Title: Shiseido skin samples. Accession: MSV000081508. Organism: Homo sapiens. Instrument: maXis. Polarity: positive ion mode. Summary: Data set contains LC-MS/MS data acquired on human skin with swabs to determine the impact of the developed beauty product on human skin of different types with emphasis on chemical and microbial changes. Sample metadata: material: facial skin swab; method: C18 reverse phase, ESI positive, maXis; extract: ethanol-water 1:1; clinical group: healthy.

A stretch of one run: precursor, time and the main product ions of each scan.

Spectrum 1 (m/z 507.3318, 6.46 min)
| m/z | rel. int. |
|---|---|
| 133.087 | 3 |
| 234.074 | 3 |
| 342.683 | 2 |
| 344.828 | 3 |
| 378.135 | 2 |
| 414.466 | 3 |
| 415.805 | 3 |
| 423.035 | 2 |
| 436.766 | 3 |
| 444.859 | 3 |
| 451.512 | 2 |
| 460.819 | 3 |
| 462.781 | 2 |
| 476.482 | 3 |
| 498.486 | 4 |
| 503.962 | 2 |
| 505.324 | 3 |
| 507.329 | 100 |

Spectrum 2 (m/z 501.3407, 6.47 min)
| m/z | rel. int. |
|---|---|
| 89.065 | 6 |
| 133.084 | 9 |
| 177.116 | 5 |
| 199.119 | 6 |
| 209.052 | 6 |
| 221.198 | 5 |
| 280.078 | 5 |
| 287.159 | 5 |
| 293.890 | 6 |
| 345.865 | 7 |
| 368.886 | 7 |
| 398.876 | 5 |
| 403.885 | 4 |
| 438.929 | 5 |
| 465.147 | 4 |
| 493.391 | 5 |
| 499.355 | 26 |
| 501.340 | 100 |

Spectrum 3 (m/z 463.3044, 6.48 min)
| m/z | rel. int. |
|---|---|
| 75.045 | 3 |
| 93.074 | 4 |
| 135.113 | 3 |
| 242.100 | 4 |
| 242.259 | 4 |
| 264.881 | 3 |
| 285.123 | 5 |
| 313.263 | 4 |
| 313.289 | 3 |
| 374.811 | 5 |
| 378.375 | 4 |
| 386.295 | 3 |
| 414.829 | 3 |
| 440.153 | 3 |
| 446.847 | 4 |
| 452.221 | 5 |
| 461.344 | 14 |
| 463.305 | 100 |

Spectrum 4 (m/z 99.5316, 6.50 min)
| m/z | rel. int. |
|---|---|
| 79.020 | 45 |
| 80.997 | 8 |
| 87.992 | 19 |
| 88.024 | 100 |
| 91.029 | 15 |
| 97.027 | 98 |

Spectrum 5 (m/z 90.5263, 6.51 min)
| m/z | rel. int. |
|---|---|
| 77.135 | 23 |
| 79.017 | 59 |
| 81.209 | 4 |
| 88.024 | 100 |

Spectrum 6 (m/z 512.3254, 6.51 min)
| m/z | rel. int. |
|---|---|
| 79.060 | 13 |
| 85.101 | 14 |
| 133.089 | 13 |
| 177.113 | 16 |
| 244.968 | 18 |
| 250.922 | 17 |
| 327.201 | 14 |
| 330.128 | 14 |
| 395.476 | 15 |
| 426.170 | 19 |
| 442.482 | 14 |
| 455.488 | 14 |
| 498.486 | 35 |
| 498.995 | 20 |
| 507.495 | 30 |
| 507.992 | 23 |
| 509.814 | 13 |
| 512.318 | 100 |

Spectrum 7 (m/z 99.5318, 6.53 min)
| m/z | rel. int. |
|---|---|
| 79.020 | 18 |
| 79.029 | 25 |
| 82.996 | 16 |
| 88.024 | 100 |
| 88.061 | 6 |
| 91.960 | 3 |
| 97.009 | 15 |
| 97.030 | 45 |
| 97.098 | 4 |

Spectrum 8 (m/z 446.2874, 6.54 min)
| m/z | rel. int. |
|---|---|
| 89.060 | 7 |
| 196.088 | 8 |
| 205.068 | 9 |
| 236.226 | 7 |
| 262.920 | 12 |
| 273.979 | 8 |
| 277.100 | 9 |
| 285.181 | 7 |
| 294.207 | 13 |
| 335.101 | 8 |
| 348.185 | 8 |
| 392.821 | 11 |
| 403.244 | 13 |
| 405.212 | 8 |
| 420.924 | 9 |
| 443.331 | 9 |
| 443.786 | 21 |
| 446.287 | 100 |

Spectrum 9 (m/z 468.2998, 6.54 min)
| m/z | rel. int. |
|---|---|
| 89.060 | 10 |
| 113.061 | 10 |
| 135.098 | 11 |
| 214.917 | 9 |
| 240.954 | 9 |
| 333.193 | 13 |
| 341.387 | 13 |
| 354.865 | 9 |
| 369.940 | 12 |
| 393.816 | 10 |
| 412.863 | 9 |
| 413.173 | 12 |
| 421.339 | 9 |
| 435.163 | 9 |
| 448.848 | 13 |
| 454.452 | 13 |
| 466.788 | 11 |
| 468.299 | 100 |

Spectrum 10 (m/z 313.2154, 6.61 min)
| m/z | rel. int. |
|---|---|
| 119.003 | 2 |
| 137.011 | 2 |
| 183.076 | 3 |
| 189.046 | 3 |
| 211.054 | 3 |
| 219.065 | 2 |
| 227.063 | 2 |
| 233.069 | 2 |
| 250.076 | 2 |
| 267.031 | 2 |
| 284.230 | 2 |
| 289.182 | 3 |
| 294.916 | 4 |
| 297.894 | 2 |
| 311.198 | 35 |
| 311.259 | 1 |
| 311.699 | 14 |
| 313.216 | 100 |

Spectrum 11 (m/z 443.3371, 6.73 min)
| m/z | rel. int. |
|---|---|
| 188.147 | 11 |
| 193.122 | 12 |
| 221.030 | 15 |
| 269.121 | 13 |
| 271.929 | 11 |
| 275.082 | 12 |
| 314.850 | 12 |
| 354.837 | 16 |
| 372.850 | 16 |
| 374.809 | 10 |
| 376.366 | 9 |
| 397.850 | 11 |
| 406.421 | 13 |
| 407.835 | 15 |
| 410.892 | 13 |
| 415.178 | 10 |
| 417.835 | 13 |
| 443.337 | 100 |

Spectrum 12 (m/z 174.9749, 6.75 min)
| m/z | rel. int. |
|---|---|
| 128.969 | 11 |
| 129.906 | 3 |
| 155.090 | 21 |
| 174.972 | 100 |

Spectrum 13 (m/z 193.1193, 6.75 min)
| m/z | rel. int. |
|---|---|
| 121.104 | 57 |
| 135.041 | 43 |
| 135.118 | 48 |
| 167.021 | 53 |
| 169.154 | 43 |
| 174.972 | 21 |
| 175.969 | 53 |
| 176.982 | 100 |
| 177.924 | 8 |
| 184.108 | 58 |

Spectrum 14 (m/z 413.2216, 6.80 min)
| m/z | rel. int. |
|---|---|
| 165.145 | 36 |
| 197.129 | 44 |
| 208.993 | 35 |
| 220.931 | 29 |
| 252.082 | 32 |
| 273.963 | 26 |
| 293.194 | 44 |
| 293.959 | 28 |
| 312.193 | 32 |
| 329.196 | 100 |
| 368.893 | 48 |
| 385.233 | 31 |
| 388.895 | 29 |
| 392.857 | 25 |
| 397.170 | 34 |
| 397.234 | 45 |
| 404.001 | 40 |
| 413.222 | 91 |

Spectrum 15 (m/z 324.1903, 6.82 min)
| m/z | rel. int. |
|---|---|
| 98.983 | 13 |
| 99.988 | 11 |
| 140.043 | 39 |
| 159.051 | 30 |
| 168.048 | 19 |
| 207.049 | 13 |
| 219.167 | 17 |
| 245.074 | 28 |
| 247.872 | 23 |
| 251.084 | 39 |
| 291.137 | 13 |
| 295.052 | 12 |
| 304.138 | 29 |
| 304.910 | 10 |
| 308.902 | 17 |
| 322.237 | 44 |
| 322.277 | 11 |
| 324.189 | 100 |

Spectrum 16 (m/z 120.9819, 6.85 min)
| m/z | rel. int. |
|---|---|
| 84.960 | 100 |
| 102.971 | 20 |
| 118.033 | 10 |
| 120.985 | 49 |

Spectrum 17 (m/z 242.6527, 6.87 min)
| m/z | rel. int. |
|---|---|
| 109.100 | 21 |
| 121.034 | 25 |
| 123.118 | 24 |
| 131.001 | 23 |
| 149.015 | 19 |
| 155.923 | 25 |
| 175.031 | 19 |
| 176.017 | 19 |
| 205.036 | 51 |
| 206.043 | 20 |
| 222.136 | 45 |
| 223.051 | 100 |
| 224.932 | 26 |
| 225.236 | 19 |
| 226.921 | 23 |
| 231.146 | 59 |
| 233.939 | 23 |
| 240.154 | 45 |

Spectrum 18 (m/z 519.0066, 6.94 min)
| m/z | rel. int. |
|---|---|
| 133.088 | 66 |
| 177.123 | 23 |
| 212.925 | 25 |
| 219.112 | 32 |
| 255.092 | 22 |
| 305.249 | 26 |
| 400.823 | 33 |
| 454.935 | 30 |
| 472.776 | 27 |
| 475.262 | 33 |
| 480.237 | 26 |
| 488.138 | 27 |
| 498.493 | 60 |
| 505.436 | 26 |
| 507.497 | 100 |
| 507.535 | 24 |
| 507.995 | 48 |
| 516.363 | 30 |

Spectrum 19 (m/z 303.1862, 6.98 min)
| m/z | rel. int. |
|---|---|
| 83.047 | 1 |
| 175.936 | 5 |
| 251.133 | 2 |
| 257.224 | 3 |
| 259.019 | 5 |
| 266.949 | 2 |
| 267.162 | 8 |
| 267.901 | 3 |
| 268.161 | 2 |
| 269.195 | 3 |
| 270.914 | 3 |
| 284.025 | 2 |
| 285.175 | 14 |
| 285.319 | 4 |
| 286.183 | 3 |
| 287.182 | 4 |
| 293.759 | 3 |
| 303.184 | 100 |

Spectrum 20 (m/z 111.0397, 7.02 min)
| m/z | rel. int. |
|---|---|
| 79.019 | 42 |
| 88.023 | 100 |
| 97.028 | 46 |
| 100.036 | 46 |

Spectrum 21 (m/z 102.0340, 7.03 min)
| m/z | rel. int. |
|---|---|
| 82.534 | 39 |
| 84.959 | 24 |
| 90.525 | 59 |
| 97.028 | 100 |

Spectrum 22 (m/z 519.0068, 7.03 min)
| m/z | rel. int. |
|---|---|
| 89.062 | 29 |
| 133.087 | 100 |
| 168.980 | 31 |
| 175.098 | 29 |
| 177.112 | 32 |
| 199.122 | 34 |
| 239.157 | 30 |
| 381.995 | 36 |
| 438.915 | 28 |
| 461.785 | 35 |
| 498.489 | 44 |
| 498.522 | 32 |
| 507.500 | 69 |
| 508.012 | 32 |
| 509.873 | 31 |
| 509.994 | 31 |
| 516.365 | 30 |
| 516.406 | 34 |

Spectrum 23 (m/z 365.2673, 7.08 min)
| m/z | rel. int. |
|---|---|
| 98.983 | 97 |
| 171.095 | 14 |
| 245.082 | 60 |
| 251.094 | 67 |
| 284.872 | 21 |
| 291.853 | 90 |
| 294.244 | 15 |
| 300.886 | 100 |
| 302.873 | 48 |
| 309.217 | 36 |
| 309.873 | 56 |
| 311.209 | 15 |
| 321.112 | 75 |
| 321.185 | 44 |
| 330.245 | 21 |
| 336.884 | 71 |

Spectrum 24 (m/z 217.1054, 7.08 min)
| m/z | rel. int. |
|---|---|
| 138.951 | 25 |
| 206.121 | 32 |
| 217.106 | 100 |

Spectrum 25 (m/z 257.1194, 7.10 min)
| m/z | rel. int. |
|---|---|
| 121.103 | 57 |
| 159.004 | 59 |
| 202.052 | 74 |
| 203.059 | 40 |
| 208.059 | 52 |
| 212.918 | 23 |
| 217.067 | 32 |
| 224.057 | 40 |
| 232.926 | 34 |
| 238.072 | 100 |
| 248.115 | 88 |
| 254.067 | 58 |

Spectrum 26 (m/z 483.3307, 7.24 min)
| m/z | rel. int. |
|---|---|
| 102.067 | 4 |
| 111.114 | 4 |
| 133.116 | 4 |
| 213.048 | 3 |
| 233.073 | 3 |
| 283.187 | 5 |
| 303.827 | 5 |
| 350.896 | 3 |
| 407.070 | 3 |
| 420.782 | 3 |
| 426.326 | 5 |
| 438.871 | 5 |
| 441.988 | 3 |
| 461.987 | 5 |
| 462.778 | 2 |
| 477.450 | 2 |
| 481.359 | 3 |
| 483.326 | 100 |

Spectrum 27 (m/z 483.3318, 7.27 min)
| m/z | rel. int. |
|---|---|
| 97.105 | 3 |
| 272.884 | 2 |
| 292.894 | 4 |
| 307.128 | 2 |
| 310.913 | 3 |
| 320.922 | 2 |
| 369.234 | 3 |
| 372.240 | 3 |
| 374.832 | 3 |
| 396.853 | 3 |
| 399.869 | 2 |
| 424.839 | 2 |
| 438.927 | 2 |
| 442.245 | 2 |
| 459.322 | 3 |
| 468.230 | 3 |
| 481.356 | 2 |
| 483.329 | 100 |

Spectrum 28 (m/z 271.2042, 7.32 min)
| m/z | rel. int. |
|---|---|
| 140.044 | 7 |
| 147.125 | 2 |
| 161.072 | 7 |
| 212.926 | 7 |
| 223.044 | 9 |
| 237.066 | 6 |
| 247.229 | 7 |
| 251.157 | 10 |
| 253.842 | 2 |
| 259.154 | 10 |
| 261.063 | 5 |
| 261.817 | 2 |
| 271.201 | 100 |

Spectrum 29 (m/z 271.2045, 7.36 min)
| m/z | rel. int. |
|---|---|
| 81.072 | 14 |
| 169.830 | 2 |
| 188.148 | 9 |
| 205.051 | 7 |
| 226.895 | 10 |
| 229.070 | 8 |
| 231.141 | 13 |
| 238.889 | 7 |
| 245.100 | 8 |
| 266.954 | 9 |
| 271.205 | 100 |

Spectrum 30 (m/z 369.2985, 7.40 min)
| m/z | rel. int. |
|---|---|
| 176.985 | 10 |
| 203.946 | 12 |
| 226.171 | 9 |
| 229.071 | 8 |
| 264.857 | 6 |
| 299.806 | 8 |
| 306.898 | 9 |
| 325.198 | 7 |
| 330.844 | 9 |
| 339.230 | 6 |
| 339.679 | 12 |
| 343.219 | 6 |
| 345.247 | 5 |
| 356.869 | 9 |
| 361.199 | 6 |
| 367.281 | 66 |
| 367.335 | 5 |
| 369.295 | 100 |

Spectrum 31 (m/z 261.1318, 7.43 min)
| m/z | rel. int. |
|---|---|
| 155.036 | 7 |
| 192.065 | 10 |
| 200.085 | 8 |
| 240.136 | 8 |
| 243.941 | 6 |
| 261.130 | 100 |

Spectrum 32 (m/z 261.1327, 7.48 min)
| m/z | rel. int. |
|---|---|
| 143.933 | 2 |
| 183.099 | 6 |
| 221.150 | 11 |
| 239.735 | 2 |
| 242.989 | 11 |
| 261.133 | 100 |

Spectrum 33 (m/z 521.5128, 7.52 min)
| m/z | rel. int. |
|---|---|
| 89.061 | 16 |
| 102.065 | 17 |
| 133.086 | 30 |
| 177.114 | 21 |
| 269.919 | 17 |
| 283.181 | 14 |
| 301.903 | 14 |
| 317.007 | 17 |
| 337.964 | 17 |
| 373.893 | 14 |
| 404.486 | 20 |
| 453.961 | 14 |
| 498.492 | 26 |
| 505.654 | 14 |
| 507.499 | 100 |
| 514.350 | 14 |
| 517.000 | 14 |
| 519.268 | 33 |

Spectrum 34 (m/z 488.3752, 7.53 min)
| m/z | rel. int. |
|---|---|
| 95.086 | 19 |
| 111.081 | 21 |
| 217.889 | 19 |
| 230.925 | 12 |
| 240.164 | 38 |
| 242.172 | 31 |
| 260.246 | 19 |
| 272.914 | 22 |
| 308.905 | 16 |
| 325.244 | 12 |
| 355.800 | 17 |
| 428.849 | 12 |
| 462.996 | 22 |
| 468.848 | 13 |
| 485.325 | 15 |
| 486.293 | 14 |
| 486.342 | 16 |
| 488.375 | 100 |

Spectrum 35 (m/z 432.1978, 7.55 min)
| m/z | rel. int. |
|---|---|
| 149.023 | 15 |
| 167.037 | 15 |
| 213.999 | 17 |
| 252.064 | 9 |
| 267.098 | 21 |
| 279.897 | 9 |
| 292.139 | 18 |
| 308.923 | 13 |
| 330.084 | 12 |
| 338.309 | 16 |
| 365.224 | 11 |
| 374.343 | 14 |
| 386.888 | 20 |
| 408.862 | 8 |
| 409.276 | 10 |
| 413.319 | 16 |
| 415.380 | 9 |
| 432.198 | 100 |

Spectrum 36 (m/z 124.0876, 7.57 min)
| m/z | rel. int. |
|---|---|
| 123.097 | 25 |
| 124.089 | 100 |

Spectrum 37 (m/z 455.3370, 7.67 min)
| m/z | rel. int. |
|---|---|
| 211.951 | 9 |
| 217.057 | 14 |
| 281.187 | 10 |
| 311.879 | 10 |
| 322.851 | 2 |
| 350.934 | 12 |
| 352.882 | 3 |
| 394.149 | 13 |
| 436.751 | 8 |
| 438.379 | 9 |
| 443.100 | 9 |
| 446.305 | 14 |
| 455.342 | 100 |

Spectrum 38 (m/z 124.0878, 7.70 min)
| m/z | rel. int. |
|---|---|
| 123.092 | 20 |
| 124.034 | 11 |
| 124.086 | 100 |
| 124.110 | 24 |

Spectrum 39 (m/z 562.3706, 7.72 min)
| m/z | rel. int. |
|---|---|
| 99.087 | 25 |
| 133.084 | 50 |
| 145.019 | 23 |
| 145.099 | 29 |
| 175.134 | 23 |
| 177.112 | 27 |
| 182.996 | 32 |
| 238.140 | 27 |
| 241.126 | 32 |
| 309.271 | 33 |
| 350.898 | 22 |
| 372.236 | 23 |
| 394.250 | 22 |
| 394.901 | 23 |
| 502.288 | 27 |
| 534.916 | 31 |
| 559.303 | 27 |
| 562.376 | 100 |

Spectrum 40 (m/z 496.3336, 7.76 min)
| m/z | rel. int. |
|---|---|
| 89.059 | 47 |
| 197.127 | 43 |
| 202.110 | 33 |
| 283.257 | 39 |
| 300.892 | 36 |
| 322.097 | 41 |
| 357.241 | 57 |
| 384.834 | 36 |
| 400.823 | 28 |
| 444.759 | 39 |
| 451.241 | 44 |
| 458.367 | 35 |
| 458.794 | 44 |
| 478.165 | 31 |
| 493.317 | 70 |
| 493.818 | 33 |
| 494.324 | 39 |
| 496.338 | 100 |

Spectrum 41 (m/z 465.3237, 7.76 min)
| m/z | rel. int. |
|---|---|
| 84.057 | 25 |
| 115.109 | 20 |
| 167.144 | 18 |
| 182.897 | 12 |
| 209.191 | 19 |
| 227.197 | 10 |
| 234.021 | 11 |
| 313.273 | 15 |
| 327.246 | 12 |
| 369.190 | 12 |
| 392.834 | 29 |
| 396.257 | 23 |
| 399.252 | 16 |
| 420.821 | 14 |
| 446.844 | 14 |
| 463.245 | 10 |
| 463.286 | 25 |
| 465.320 | 100 |

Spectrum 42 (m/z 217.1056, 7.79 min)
| m/z | rel. int. |
|---|---|
| 188.975 | 44 |
| 200.922 | 47 |
| 211.972 | 47 |
| 217.106 | 100 |

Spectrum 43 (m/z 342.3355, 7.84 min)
| m/z | rel. int. |
|---|---|
| 91.057 | 34 |
| 121.097 | 25 |
| 130.830 | 7 |
| 166.121 | 41 |
| 199.036 | 20 |
| 211.263 | 7 |
| 237.161 | 19 |
| 301.141 | 20 |
| 322.849 | 42 |
| 342.335 | 100 |

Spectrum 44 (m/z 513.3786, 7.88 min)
| m/z | rel. int. |
|---|---|
| 253.973 | 6 |
| 262.047 | 2 |
| 264.105 | 8 |
| 265.193 | 6 |
| 300.177 | 7 |
| 305.878 | 5 |
| 317.346 | 7 |
| 322.298 | 3 |
| 418.877 | 9 |
| 431.684 | 3 |
| 481.010 | 3 |
| 499.493 | 8 |
| 510.854 | 6 |
| 511.361 | 86 |
| 513.376 | 100 |

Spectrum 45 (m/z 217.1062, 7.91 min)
| m/z | rel. int. |
|---|---|
| 174.973 | 9 |
| 177.088 | 9 |
| 214.138 | 14 |
| 217.103 | 100 |

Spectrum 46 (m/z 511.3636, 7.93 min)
| m/z | rel. int. |
|---|---|
| 147.114 | 13 |
| 219.209 | 10 |
| 228.158 | 9 |
| 277.850 | 14 |
| 289.899 | 6 |
| 297.282 | 12 |
| 354.293 | 8 |
| 382.843 | 5 |
| 416.279 | 10 |
| 429.125 | 5 |
| 456.209 | 6 |
| 471.453 | 8 |
| 473.805 | 8 |
| 491.387 | 9 |
| 498.498 | 12 |
| 498.986 | 21 |
| 509.238 | 9 |
| 511.363 | 100 |

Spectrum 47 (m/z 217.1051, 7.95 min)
| m/z | rel. int. |
|---|---|
| 188.027 | 3 |
| 200.926 | 41 |
| 217.103 | 100 |

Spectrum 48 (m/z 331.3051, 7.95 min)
| m/z | rel. int. |
|---|---|
| 83.967 | 5 |
| 113.025 | 24 |
| 131.088 | 20 |
| 195.209 | 27 |
| 225.146 | 19 |
| 272.795 | 3 |
| 273.162 | 5 |
| 296.905 | 23 |
| 313.208 | 16 |
| 314.293 | 29 |
| 331.306 | 100 |

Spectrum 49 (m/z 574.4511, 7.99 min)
| m/z | rel. int. |
|---|---|
| 89.058 | 25 |
| 147.110 | 6 |
| 168.109 | 7 |
| 168.124 | 10 |
| 185.152 | 6 |
| 210.143 | 7 |
| 240.160 | 14 |
| 258.174 | 11 |
| 259.178 | 6 |
| 338.201 | 8 |
| 402.331 | 16 |
| 403.345 | 10 |
| 466.778 | 5 |
| 543.607 | 7 |
| 571.416 | 17 |
| 571.820 | 6 |
| 572.427 | 10 |
| 574.444 | 100 |

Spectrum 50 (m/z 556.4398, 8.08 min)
| m/z | rel. int. |
|---|---|
| 124.080 | 83 |
| 184.133 | 57 |
| 189.164 | 50 |
| 217.861 | 49 |
| 253.150 | 69 |
| 272.159 | 46 |
| 312.826 | 49 |
| 342.214 | 52 |
| 383.337 | 62 |
| 399.312 | 50 |
| 423.356 | 32 |
| 448.224 | 100 |
| 463.244 | 34 |
| 495.864 | 31 |
| 509.264 | 34 |
| 527.306 | 86 |
| 536.774 | 51 |
| 537.773 | 39 |

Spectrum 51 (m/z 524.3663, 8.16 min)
| m/z | rel. int. |
|---|---|
| 81.029 | 30 |
| 117.095 | 33 |
| 222.909 | 33 |
| 257.991 | 7 |
| 311.290 | 38 |
| 314.313 | 41 |
| 422.776 | 32 |
| 481.327 | 32 |
| 499.008 | 22 |
| 506.806 | 29 |
| 507.738 | 27 |
| 509.462 | 23 |
| 512.778 | 26 |
| 521.345 | 5 |
| 522.384 | 31 |
| 524.369 | 100 |

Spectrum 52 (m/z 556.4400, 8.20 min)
| m/z | rel. int. |
|---|---|
| 181.158 | 7 |
| 184.131 | 14 |
| 222.906 | 11 |
| 266.212 | 12 |
| 291.238 | 8 |
| 308.215 | 21 |
| 309.216 | 7 |
| 317.161 | 9 |
| 359.874 | 16 |
| 364.817 | 14 |
| 382.831 | 7 |
| 383.057 | 7 |
| 425.329 | 13 |
| 471.178 | 7 |
| 518.324 | 7 |
| 553.413 | 7 |
| 554.418 | 23 |
| 556.437 | 100 |

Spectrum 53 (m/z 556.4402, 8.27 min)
| m/z | rel. int. |
|---|---|
| 82.073 | 4 |
| 137.135 | 7 |
| 161.133 | 6 |
| 187.142 | 8 |
| 236.199 | 8 |
| 240.159 | 5 |
| 290.214 | 4 |
| 308.218 | 15 |
| 309.224 | 8 |
| 334.276 | 21 |
| 338.241 | 8 |
| 378.304 | 5 |
| 536.774 | 5 |
| 553.371 | 4 |
| 553.411 | 5 |
| 554.364 | 17 |
| 554.864 | 5 |
| 556.434 | 100 |

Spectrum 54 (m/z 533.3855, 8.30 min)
| m/z | rel. int. |
|---|---|
| 94.987 | 4 |
| 203.065 | 2 |
| 257.156 | 23 |
| 311.291 | 16 |
| 329.080 | 17 |
| 384.956 | 4 |
| 385.822 | 12 |
| 404.816 | 15 |
| 446.699 | 18 |
| 447.759 | 11 |
| 485.743 | 12 |
| 489.111 | 11 |
| 490.823 | 12 |
| 496.732 | 11 |
| 508.894 | 2 |
| 517.395 | 10 |
| 531.459 | 10 |
| 533.378 | 100 |

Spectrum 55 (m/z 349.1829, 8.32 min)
| m/z | rel. int. |
|---|---|
| 90.974 | 24 |
| 132.982 | 17 |
| 269.120 | 13 |
| 283.178 | 21 |
| 305.242 | 22 |
| 320.909 | 18 |
| 349.188 | 100 |

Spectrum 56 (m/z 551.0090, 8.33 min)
| m/z | rel. int. |
|---|---|
| 115.113 | 100 |
| 173.146 | 65 |
| 225.088 | 73 |
| 308.910 | 71 |
| 339.930 | 60 |
| 384.753 | 57 |
| 405.290 | 53 |
| 444.807 | 57 |
| 456.948 | 57 |
| 480.986 | 90 |
| 502.751 | 51 |
| 506.752 | 55 |
| 528.004 | 78 |
| 533.808 | 65 |
| 536.990 | 87 |
| 548.764 | 57 |
| 548.838 | 81 |
| 549.391 | 54 |

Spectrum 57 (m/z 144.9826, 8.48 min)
| m/z | rel. int. |
|---|---|
| 121.964 | 100 |
| 122.022 | 13 |
| 144.980 | 96 |

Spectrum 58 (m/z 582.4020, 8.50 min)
| m/z | rel. int. |
|---|---|
| 81.034 | 4 |
| 115.112 | 9 |
| 173.159 | 4 |
| 211.149 | 3 |
| 231.193 | 4 |
| 308.905 | 4 |
| 329.164 | 3 |
| 331.192 | 3 |
| 342.842 | 4 |
| 374.260 | 4 |
| 416.713 | 3 |
| 488.350 | 2 |
| 561.381 | 4 |
| 571.417 | 3 |
| 572.421 | 2 |
| 579.386 | 3 |
| 579.914 | 3 |
| 582.403 | 100 |

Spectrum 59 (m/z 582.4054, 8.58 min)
| m/z | rel. int. |
|---|---|
| 229.073 | 16 |
| 233.167 | 18 |
| 241.116 | 17 |
| 255.231 | 16 |
| 305.162 | 20 |
| 322.862 | 22 |
| 404.814 | 16 |
| 415.862 | 13 |
| 518.754 | 19 |
| 520.763 | 12 |
| 522.706 | 14 |
| 534.833 | 18 |
| 535.140 | 14 |
| 548.791 | 18 |
| 552.771 | 16 |
| 579.356 | 16 |
| 579.549 | 14 |
| 582.402 | 100 |

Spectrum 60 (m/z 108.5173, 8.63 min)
| m/z | rel. int. |
|---|---|
| 108.078 | 100 |

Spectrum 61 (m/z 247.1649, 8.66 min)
| m/z | rel. int. |
|---|---|
| 117.465 | 22 |
| 130.655 | 22 |
| 179.064 | 100 |
| 187.404 | 22 |

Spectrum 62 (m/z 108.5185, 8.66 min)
| m/z | rel. int. |
|---|---|
| 107.016 | 100 |

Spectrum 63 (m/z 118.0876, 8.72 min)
| m/z | rel. int. |
|---|---|
| 99.528 | 31 |
| 118.086 | 100 |

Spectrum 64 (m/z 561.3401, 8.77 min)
| m/z | rel. int. |
|---|---|
| 264.878 | 13 |
| 282.279 | 18 |
| 309.159 | 14 |
| 343.840 | 18 |
| 349.233 | 16 |
| 357.158 | 26 |
| 362.855 | 27 |
| 385.840 | 19 |
| 445.885 | 17 |
| 463.224 | 19 |
| 468.825 | 16 |
| 493.350 | 100 |
| 494.352 | 54 |
| 495.369 | 18 |
| 498.816 | 14 |
| 499.817 | 14 |
| 559.382 | 20 |
| 559.519 | 44 |

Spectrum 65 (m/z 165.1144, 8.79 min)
| m/z | rel. int. |
|---|---|
| 125.135 | 8 |
| 165.112 | 100 |

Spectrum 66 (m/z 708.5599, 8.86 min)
| m/z | rel. int. |
|---|---|
| 133.099 | 8 |
| 185.139 | 9 |
| 226.148 | 7 |
| 276.236 | 7 |
| 376.286 | 15 |
| 377.295 | 7 |
| 418.327 | 20 |
| 438.284 | 7 |
| 440.344 | 7 |
| 444.336 | 13 |
| 478.788 | 8 |
| 524.844 | 10 |
| 691.538 | 11 |
| 705.465 | 8 |
| 706.151 | 73 |
| 706.485 | 66 |
| 706.826 | 21 |
| 708.556 | 100 |

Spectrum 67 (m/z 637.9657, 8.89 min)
| m/z | rel. int. |
|---|---|
| 101.071 | 29 |
| 107.971 | 27 |
| 157.122 | 31 |
| 173.153 | 100 |
| 214.156 | 34 |
| 215.165 | 28 |
| 249.205 | 42 |
| 264.176 | 27 |
| 301.218 | 41 |
| 331.242 | 31 |
| 371.240 | 27 |
| 380.251 | 36 |
| 400.257 | 34 |
| 487.324 | 26 |
| 502.736 | 33 |
| 571.367 | 33 |
| 634.747 | 31 |
| 637.968 | 79 |

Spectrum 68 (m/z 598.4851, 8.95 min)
| m/z | rel. int. |
|---|---|
| 84.083 | 7 |
| 91.056 | 5 |
| 95.081 | 5 |
| 109.102 | 4 |
| 121.104 | 5 |
| 161.144 | 4 |
| 172.102 | 5 |
| 216.105 | 5 |
| 229.200 | 8 |
| 253.195 | 4 |
| 302.251 | 10 |
| 332.254 | 4 |
| 334.272 | 18 |
| 335.284 | 6 |
| 350.276 | 5 |
| 535.628 | 5 |
| 542.732 | 5 |
| 598.480 | 100 |

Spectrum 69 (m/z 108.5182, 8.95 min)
| m/z | rel. int. |
|---|---|
| 108.081 | 100 |

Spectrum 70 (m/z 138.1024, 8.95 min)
| m/z | rel. int. |
|---|---|
| 97.526 | 4 |
| 138.100 | 100 |

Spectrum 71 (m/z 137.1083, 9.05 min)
| m/z | rel. int. |
|---|---|
| 113.561 | 4 |
| 137.109 | 100 |

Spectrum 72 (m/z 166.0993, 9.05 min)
| m/z | rel. int. |
|---|---|
| 80.948 | 13 |
| 84.078 | 5 |
| 124.087 | 19 |
| 125.078 | 40 |
| 149.085 | 32 |
| 166.097 | 100 |

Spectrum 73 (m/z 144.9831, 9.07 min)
| m/z | rel. int. |
|---|---|
| 103.959 | 56 |
| 121.968 | 92 |
| 123.960 | 6 |
| 131.966 | 34 |
| 144.980 | 100 |

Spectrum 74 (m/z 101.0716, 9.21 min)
| m/z | rel. int. |
|---|---|
| 100.050 | 16 |
| 101.068 | 100 |
| 101.108 | 30 |
